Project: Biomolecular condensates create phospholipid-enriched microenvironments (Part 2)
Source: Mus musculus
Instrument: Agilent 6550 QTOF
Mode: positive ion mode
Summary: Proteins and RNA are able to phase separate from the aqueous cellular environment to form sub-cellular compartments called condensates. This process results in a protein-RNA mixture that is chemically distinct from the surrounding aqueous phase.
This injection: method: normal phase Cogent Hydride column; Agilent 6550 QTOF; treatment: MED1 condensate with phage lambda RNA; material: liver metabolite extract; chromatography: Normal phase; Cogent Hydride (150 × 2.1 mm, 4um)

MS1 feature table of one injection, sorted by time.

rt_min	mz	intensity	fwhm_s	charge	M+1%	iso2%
0.78	930.2	1.5e4	16	-	-	-
0.78	441.4	1.1e4	20	-	-	-
0.78	345.1	1.0e4	15	-	-	-
0.78	221.2	1.0e4	13	-	-	-
0.78	240.2	9.0e3	17	-	-	-
0.78	226.2	8.4e3	17	-	-	-
0.78	167.1	7.9e3	6	-	-	-
0.79	200.1	2.1e4	43	-	-	-
0.79	385.1	1.1e4	16	-	-	-
0.79	138.1	1.0e4	27	-	-	-
0.79	386.3	9.5e3	21	-	-	-
0.81	181.1	3.3e4	7	-	-	-
0.81	86.1	2.6e4	42	-	-	-
0.81	270.2	2.3e4	42	-	-	-
0.81	156.1	2.2e4	40	-	-	-
0.81	185.2	1.8e4	19	-	-	-
0.81	189.1	1.7e4	17	-	-	-
0.81	270.2	1.5e4	18	-	-	-
0.81	90.1	1.1e4	19	-	-	-
0.81	151.1	1.1e4	41	-	-	-
0.81	153.1	1.1e4	42	-	-	-
0.81	481.5	1.0e4	22	-	-	-
0.81	242.1	9.9e3	41	-	-	-
0.81	102.1	9.8e3	27	-	-	-
0.81	114.1	8.9e3	17	-	-	-
0.82	286.2	3.3e4	23	-	-	-
0.82	300.2	3.1e4	18	-	-	-
0.82	132.1	3.0e4	24	-	-	-
0.82	316.3	3.0e4	15	-	-	-
0.82	386.3	2.6e4	18	-	-	-
0.82	125.1	2.5e4	26	-	-	-
0.82	251.2	2.2e4	8	-	-	-
0.82	399.3	2.0e4	13	-	-	-
0.82	428.4	1.9e4	22	-	-	-
0.82	100.1	1.3e4	43	-	-	-
0.82	216.1	1.2e4	24	-	-	-
0.82	234.1	1.2e4	39	-	-	-
0.82	254.1	8.3e3	15	-	-	-
0.82	191.1	7.5e3	9	-	-	-
0.84	281.2	2.0e4	15	-	-	-
